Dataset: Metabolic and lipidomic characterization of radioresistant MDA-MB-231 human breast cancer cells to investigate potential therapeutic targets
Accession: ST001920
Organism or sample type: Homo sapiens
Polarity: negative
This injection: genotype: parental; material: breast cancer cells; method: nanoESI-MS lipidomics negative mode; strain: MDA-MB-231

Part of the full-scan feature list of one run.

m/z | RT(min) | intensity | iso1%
510.7 | 1.51 | 2.9e3 | -
844.4 | 1.51 | 2.6e3 | -
757.3 | 1.52 | 2.6e3 | -
578.2 | 1.52 | 5.6e3 | -
613.9 | 1.52 | 4.7e3 | -
887.7 | 1.52 | 4.6e3 | -
577.3 | 1.52 | 3.0e3 | -
639.5 | 1.52 | 3.0e3 | -
812.1 | 1.52 | 2.8e3 | -
837.4 | 1.52 | 2.5e3 | -
539.9 | 1.52 | 3.9e3 | -
632.8 | 1.52 | 3.9e3 | -
1090.5 | 1.52 | 2.9e3 | 79
597.5 | 1.52 | 2.9e3 | -
1069.8 | 1.52 | 2.4e3 | -
1094.1 | 1.52 | 2.3e3 | -
804.0 | 1.52 | 2.3e3 | -
1064.4 | 1.52 | 3.8e3 | -
618.3 | 1.52 | 3.7e3 | -
1040.4 | 1.52 | 3.2e3 | -
888.6 | 1.52 | 2.8e3 | -
511.1 | 1.53 | 5.6e3 | -
581.9 | 1.53 | 4.1e3 | -
640.8 | 1.53 | 3.3e3 | -
747.4 | 1.53 | 3.0e3 | -
623.9 | 1.53 | 2.9e3 | -
654.2 | 1.53 | 2.7e3 | -
1084.2 | 1.53 | 2.6e3 | -
557.4 | 1.53 | 4.9e3 | -
550.2 | 1.53 | 4.4e3 | -
556.3 | 1.53 | 3.6e3 | -
576.4 | 1.53 | 3.2e3 | -
789.5 | 1.53 | 5.4e3 | -
836.4 | 1.53 | 3.4e3 | 72
626.2 | 1.53 | 3.4e3 | -
577.7 | 1.53 | 3.2e3 | -
639.3 | 1.53 | 2.6e3 | -
560.1 | 1.53 | 5.7e3 | -
1066.1 | 1.53 | 5.0e3 | 83
613.3 | 1.53 | 4.7e3 | -
818.2 | 1.53 | 3.8e3 | -
1037.1 | 1.53 | 3.5e3 | -
624.3 | 1.53 | 3.3e3 | -
1112.3 | 1.53 | 3.0e3 | -
816.2 | 1.53 | 2.6e3 | 71
657.1 | 1.53 | 2.4e3 | -
1110.6 | 1.53 | 2.4e3 | -
556.7 | 1.53 | 5.7e3 | -
539.6 | 1.53 | 5.1e3 | -
539.3 | 1.53 | 5.1e3 | -
831.8 | 1.53 | 4.9e3 | -
568.5 | 1.53 | 4.8e3 | -
630.9 | 1.53 | 4.7e3 | -
580.8 | 1.53 | 4.5e3 | -
617.1 | 1.53 | 4.3e3 | -
666.2 | 1.53 | 3.2e3 | -
550.4 | 1.53 | 3.0e3 | -
718.7 | 1.53 | 3.0e3 | -
1085.4 | 1.53 | 2.9e3 | -
654.7 | 1.53 | 2.9e3 | -
656.1 | 1.53 | 2.8e3 | -
1014.4 | 1.53 | 2.5e3 | -
523.2 | 1.53 | 2.5e3 | -
620.3 | 1.53 | 2.4e3 | -
842.4 | 1.53 | 2.3e3 | 84
590.4 | 1.54 | 4.1e3 | -
776.7 | 1.54 | 2.8e3 | 52
818.6 | 1.54 | 2.8e3 | 77
1059.2 | 1.54 | 2.6e3 | -
647.0 | 1.54 | 2.5e3 | -
812.6 | 1.54 | 2.3e3 | -
614.1 | 1.54 | 5.2e3 | 51
1063.7 | 1.54 | 3.5e3 | -
569.2 | 1.54 | 3.5e3 | -
597.7 | 1.54 | 3.2e3 | -
1110.3 | 1.54 | 2.8e3 | 67
804.4 | 1.54 | 2.7e3 | -
1096.6 | 1.54 | 2.5e3 | 106
806.9 | 1.54 | 6.5e3 | -
596.3 | 1.54 | 6.4e3 | -
832.1 | 1.54 | 4.3e3 | -
790.3 | 1.54 | 3.9e3 | 59
836.7 | 1.54 | 3.0e3 | -
1069.3 | 1.54 | 3.0e3 | -
512.4 | 1.54 | 2.9e3 | -
1058.2 | 1.54 | 2.4e3 | -
539.0 | 1.54 | 6.0e3 | -
806.3 | 1.54 | 5.4e3 | -
761.9 | 1.54 | 4.6e3 | -
634.1 | 1.54 | 4.0e3 | -
1036.2 | 1.54 | 3.5e3 | -
552.4 | 1.54 | 3.2e3 | -
641.1 | 1.54 | 3.1e3 | -
1086.1 | 1.54 | 3.1e3 | -
643.9 | 1.54 | 2.7e3 | -
634.7 | 1.54 | 2.6e3 | -
781.5 | 1.54 | 2.4e3 | -
595.1 | 1.55 | 6.6e3 | -
607.1 | 1.55 | 6.5e3 | -
508.8 | 1.55 | 6.3e3 | -
599.7 | 1.55 | 3.6e3 | -
642.1 | 1.55 | 3.6e3 | -
1031.0 | 1.55 | 3.2e3 | -
648.5 | 1.55 | 2.9e3 | -
637.0 | 1.55 | 2.5e3 | -
889.7 | 1.55 | 2.4e3 | -
404.2 | 1.55 | 2.4e3 | -
605.3 | 1.55 | 2.4e3 | -
623.3 | 1.55 | 2.9e3 | -
819.4 | 1.55 | 2.6e3 | -
611.7 | 1.55 | 5.8e3 | -
631.7 | 1.55 | 4.6e3 | -
747.7 | 1.55 | 4.2e3 | -
534.1 | 1.55 | 3.8e3 | -
624.1 | 1.55 | 2.7e3 | -
764.4 | 1.55 | 2.3e3 | -
568.2 | 1.55 | 6.0e3 | -
632.9 | 1.55 | 5.7e3 | -
537.8 | 1.55 | 4.8e3 | -
834.9 | 1.55 | 3.0e3 | -
1062.7 | 1.55 | 2.8e3 | -
1060.6 | 1.55 | 2.6e3 | -
621.0 | 1.55 | 2.4e3 | -
838.5 | 1.55 | 2.4e3 | -
607.9 | 1.55 | 6.7e3 | -
606.5 | 1.55 | 5.7e3 | -
590.0 | 1.55 | 5.0e3 | -
1039.4 | 1.55 | 4.1e3 | -
762.2 | 1.55 | 3.6e3 | -
654.5 | 1.55 | 2.9e3 | -
1060.3 | 1.55 | 2.8e3 | -
1093.3 | 1.55 | 2.7e3 | -
656.3 | 1.55 | 2.5e3 | -
548.2 | 1.55 | 2.5e3 | -
749.5 | 1.55 | 2.4e3 | -
1111.7 | 1.55 | 2.4e3 | -
747.6 | 1.56 | 4.8e3 | -
1061.3 | 1.56 | 3.3e3 | -
1068.3 | 1.56 | 3.1e3 | -
576.8 | 1.56 | 3.1e3 | -
632.3 | 1.56 | 4.6e3 | -
556.5 | 1.56 | 4.5e3 | -
551.0 | 1.56 | 3.9e3 | -
674.3 | 1.56 | 2.7e3 | -
1064.7 | 1.56 | 5.5e3 | 87
511.2 | 1.56 | 5.4e3 | -
582.0 | 1.56 | 5.2e3 | -
832.7 | 1.56 | 4.1e3 | -
1040.6 | 1.56 | 3.6e3 | 78
557.9 | 1.56 | 3.5e3 | -
633.8 | 1.56 | 3.4e3 | -
507.0 | 1.56 | 3.1e3 | -
1035.4 | 1.56 | 2.6e3 | -
782.6 | 1.56 | 2.5e3 | -
759.2 | 1.56 | 5.9e3 | -
831.1 | 1.56 | 5.3e3 | -
834.6 | 1.56 | 4.4e3 | -
1038.4 | 1.56 | 4.0e3 | -
577.4 | 1.56 | 3.9e3 | -
598.1 | 1.56 | 3.5e3 | -
783.1 | 1.56 | 3.4e3 | -
811.4 | 1.56 | 3.2e3 | -
1061.5 | 1.56 | 2.9e3 | -
561.6 | 1.56 | 5.8e3 | -
832.9 | 1.56 | 4.6e3 | -
618.1 | 1.56 | 4.1e3 | 65
551.2 | 1.56 | 4.1e3 | -
818.4 | 1.56 | 3.9e3 | -
648.4 | 1.56 | 2.4e3 | -
774.6 | 1.56 | 2.4e3 | -
553.1 | 1.56 | 2.3e3 | -
539.0 | 1.57 | 5.2e3 | -
579.2 | 1.57 | 3.9e3 | -
557.7 | 1.57 | 3.9e3 | -
1063.0 | 1.57 | 3.1e3 | -
599.0 | 1.57 | 2.9e3 | -
581.6 | 1.57 | 2.5e3 | -
643.4 | 1.57 | 2.4e3 | -
1014.6 | 1.57 | 2.4e3 | -
538.7 | 1.57 | 5.6e3 | -
887.6 | 1.57 | 5.3e3 | -
805.8 | 1.57 | 4.6e3 | -
600.0 | 1.57 | 3.9e3 | -
1036.4 | 1.57 | 3.2e3 | -
621.1 | 1.57 | 3.1e3 | -
829.5 | 1.57 | 2.4e3 | -
810.2 | 1.57 | 4.5e3 | -
632.6 | 1.57 | 4.1e3 | -
863.6 | 1.57 | 3.9e3 | -
593.2 | 1.57 | 3.9e3 | -
1088.0 | 1.57 | 3.3e3 | -
626.3 | 1.57 | 3.3e3 | 65
818.6 | 1.57 | 3.2e3 | 62
1084.8 | 1.57 | 2.8e3 | -
1034.6 | 1.57 | 2.6e3 | -
635.7 | 1.57 | 2.6e3 | -
637.3 | 1.57 | 2.5e3 | -
612.9 | 1.57 | 6.0e3 | -
508.9 | 1.57 | 5.9e3 | -
538.4 | 1.57 | 5.9e3 | -
